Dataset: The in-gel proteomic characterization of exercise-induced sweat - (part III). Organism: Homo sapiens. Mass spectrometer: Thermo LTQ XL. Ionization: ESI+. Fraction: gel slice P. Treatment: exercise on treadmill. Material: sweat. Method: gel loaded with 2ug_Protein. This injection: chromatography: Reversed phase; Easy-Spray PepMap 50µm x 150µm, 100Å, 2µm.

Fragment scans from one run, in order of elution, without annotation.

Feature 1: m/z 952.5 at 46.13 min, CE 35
771.5:21 772.7:11 833.2:11 852.1:26 884.6:15 891.6:12 904.8:22 910.3:32 914.1:23 924.1:16 925.2:17 928.0:13 932.0:21 933.4:24 934.5:100 938.2:15

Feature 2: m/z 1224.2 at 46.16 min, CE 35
1017.4:25 1064.8:33 1089.9:14 1142.1:31 1173.8:16 1199.7:100 1205.6:30 1206.6:19

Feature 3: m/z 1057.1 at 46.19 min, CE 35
871.8:20 890.8:14 963.8:11 976.3:18 1004.2:100 1016.5:12 1021.0:11 1031.9:26 1035.7:27 1036.5:48 1038.7:14

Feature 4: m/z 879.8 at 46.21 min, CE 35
692.1:23 692.8:42 721.7:22 723.2:13 782.2:16 834.8:14 837.3:21 838.2:21 841.0:100 854.2:29 856.8:39 862.5:22 867.0:22

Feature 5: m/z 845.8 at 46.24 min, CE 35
654.2:23 654.8:16 662.2:8 691.1:11 743.0:7 801.1:8 803.3:100 811.5:7 814.1:11 817.3:28 824.4:8 827.5:15 828.4:7 829.3:13 830.8:7

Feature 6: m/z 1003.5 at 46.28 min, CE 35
929.9:13 942.5:9 943.6:9 945.3:9 949.1:10 953.1:10 957.8:13 961.4:45 964.0:10 964.7:13 967.0:10 971.8:23 972.9:10 975.2:49 975.9:18 976.9:9 977.9:25 979.7:9 980.8:14 984.1:16 985.3:16 987.1:15 987.9:100 988.9:12 989.9:10

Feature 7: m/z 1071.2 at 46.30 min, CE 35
910.6:31 926.6:21 984.6:29 999.5:29 1001.3:20 1017.0:31 1021.4:37 1040.0:35 1049.5:50 1050.1:100 1053.5:20 1054.6:35 1055.4:29 1056.2:23

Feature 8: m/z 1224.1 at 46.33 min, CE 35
910.6:21 952.9:15 1017.2:43 1021.0:17 1049.9:15 1054.1:16 1060.3:14 1064.8:15 1098.8:15 1170.4:14 1173.5:18 1180.3:23 1199.5:100 1204.9:15 1205.6:19 1206.5:21

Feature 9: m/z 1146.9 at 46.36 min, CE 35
943.6:7 1017.1:9 1024.1:7 1065.8:7 1093.3:7 1098.4:10 1109.5:12 1111.9:10 1114.3:49 1115.1:13 1122.4:7 1124.8:10 1126.2:8 1127.3:7 1128.6:100 1129.7:7 1130.7:14 1132.3:7

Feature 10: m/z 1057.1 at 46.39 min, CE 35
872.3:28 1004.3:100 1008.6:14 1018.2:17 1020.9:47 1022.0:11 1022.9:12 1025.2:14 1036.3:84 1037.5:21 1038.5:20 1040.0:15

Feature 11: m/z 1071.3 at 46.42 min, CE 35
1000.0:22 1001.2:18 1017.4:18 1021.0:26 1044.5:15 1048.0:22 1049.9:100 1052.8:15 1053.9:22 1055.2:24 1056.2:15

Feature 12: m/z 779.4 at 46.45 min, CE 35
635.4:10 672.6:6 678.8:18 683.0:28 710.3:9 725.1:6 726.2:10 726.9:100 728.0:7 739.2:18 761.5:15 762.4:10 767.6:6
